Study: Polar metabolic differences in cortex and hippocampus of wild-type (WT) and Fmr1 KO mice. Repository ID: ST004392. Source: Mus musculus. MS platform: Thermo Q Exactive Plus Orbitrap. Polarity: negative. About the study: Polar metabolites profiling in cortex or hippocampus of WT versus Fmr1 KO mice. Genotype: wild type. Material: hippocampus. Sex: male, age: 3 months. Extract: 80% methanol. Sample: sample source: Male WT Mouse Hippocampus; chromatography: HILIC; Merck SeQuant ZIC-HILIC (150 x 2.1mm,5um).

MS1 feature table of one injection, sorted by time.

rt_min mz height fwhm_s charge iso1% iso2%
3.40 176.046 3.5e4 12 - - -
3.40 230.013 3.3e4 16 - - -
3.40 100.984 3.3e4 56 - - -
3.40 120.019 3.2e4 16 - - -
3.40 179.057 2.9e4 9 - - -
3.40 94.040 2.9e4 6 - - -
3.42 105.045 2.1e5 16 - - -
3.42 99.007 6.4e4 40 - - -
3.42 142.040 5.0e4 12 - - -
3.42 150.030 5.0e4 10 - - -
3.42 124.990 4.5e4 20 - - -
3.42 191.093 4.0e4 39 - - -
3.42 160.062 3.4e4 10 - - -
3.42 158.035 3.3e4 10 - - -
3.45 130.040 3.2e5 6 - - -
3.45 120.056 3.1e5 15 - - -
3.45 118.040 2.9e5 13 - - -
3.45 121.051 2.7e5 27 - - -
3.45 119.024 1.0e5 10 - - -
3.45 225.089 7.0e4 11 - - -
3.45 201.077 6.9e4 12 - - -
3.45 214.073 6.4e4 10 - - -
3.45 174.066 5.9e4 16 - - -
3.45 203.093 5.7e4 33 - - -
3.45 237.090 5.6e4 10 - - -
3.45 174.078 5.5e4 10 - - -
3.45 228.089 5.4e4 10 - - -
3.45 89.013 5.4e4 16 - - -
3.45 158.071 5.4e4 12 - - -
3.45 199.073 4.8e4 10 - - -
3.45 211.073 4.6e4 7 - - -
3.45 188.057 4.6e4 10 - - -
3.45 159.030 4.5e4 17 - - -
3.45 169.051 4.3e4 13 - - -
3.45 199.062 4.3e4 9 - - -
3.45 147.030 4.0e4 9 - - -
3.45 242.104 3.4e4 12 - - -
3.45 251.105 3.3e4 12 - - -
3.45 205.073 3.2e4 13 - - -
3.47 210.007 2.7e5 29 - - -
3.47 198.954 5.1e4 97 - - -
3.47 723.022 3.4e4 22 - - -
3.52 111.019 3.3e5 13 - - -
3.52 97.039 3.8e4 26 - - -
3.54 101.944 5.7e4 12 - - -
3.54 102.000 5.2e4 13 - - -
3.54 204.913 3.4e4 53 - - -
3.57 903.465 3.1e4 7 - - -
3.59 143.107 3.1e5 23 - - -
3.59 718.363 5.4e4 22 - - -
3.59 103.058 3.8e4 23 - - -
3.59 615.039 3.1e4 23 - - -
3.61 167.979 2.2e5 17 - - -
3.61 91.039 2.9e4 26 - - -
3.64 707.678 6.9e4 20 - - -
3.66 91.029 2.4e5 4 - - -
3.66 174.078 4.5e4 6 - - -
3.66 174.066 4.2e4 10 - - -
3.66 239.105 3.7e4 5 - - -
3.66 204.088 3.2e4 12 - - -
3.66 142.040 2.9e4 6 - - -
3.69 129.091 2.1e5 7 - - -
3.69 263.044 3.8e4 20 1 30 41
3.71 121.028 2.4e5 9 - - -
3.71 88.039 1.8e5 212 - - -
3.71 87.044 1.6e5 69 - - -
3.71 173.117 3.2e4 10 - - -
3.71 133.065 2.9e4 10 - - -
3.72 227.067 1.4e5 16 1 11 -
3.76 255.089 4.0e4 26 - - -
3.76 928.471 3.1e4 10 - - -
3.78 91.029 2.3e5 6 - - -
3.78 604.537 8.4e4 33 - - -
3.78 614.287 6.5e4 25 - - -
3.78 213.143 3.0e4 19 - - -
3.81 177.022 5.7e4 26 - - -
3.81 228.089 5.3e4 4 - - -
3.81 164.082 4.5e4 17 - - -
3.81 158.046 4.4e4 9 - - -
3.83 604.035 1.9e5 37 - - -
3.83 150.066 1.8e5 13 - - -
3.83 161.082 6.1e4 10 - - -
3.83 146.054 4.6e4 10 - - -
3.83 110.043 3.8e4 7 - - -
3.83 243.100 3.6e4 10 - - -
3.83 160.062 3.5e4 7 - - -
3.86 191.082 2.6e5 26 1 10 -
3.86 80.964 1.5e5 29 - - -
3.88 121.028 2.4e5 12 - - -
3.88 225.089 7.8e4 10 - - -
3.88 174.078 5.6e4 7 - - -
3.88 162.078 4.9e4 7 - - -
3.88 158.071 4.9e4 12 - - -
3.88 152.045 4.4e4 30 - - -
3.88 139.050 4.3e4 10 - - -
3.88 708.012 3.9e4 30 - - -
3.88 138.030 3.6e4 10 - - -
3.88 255.100 3.2e4 9 - - -
3.90 134.041 8.6e4 10 - - -
3.90 152.001 5.4e4 19 - - -
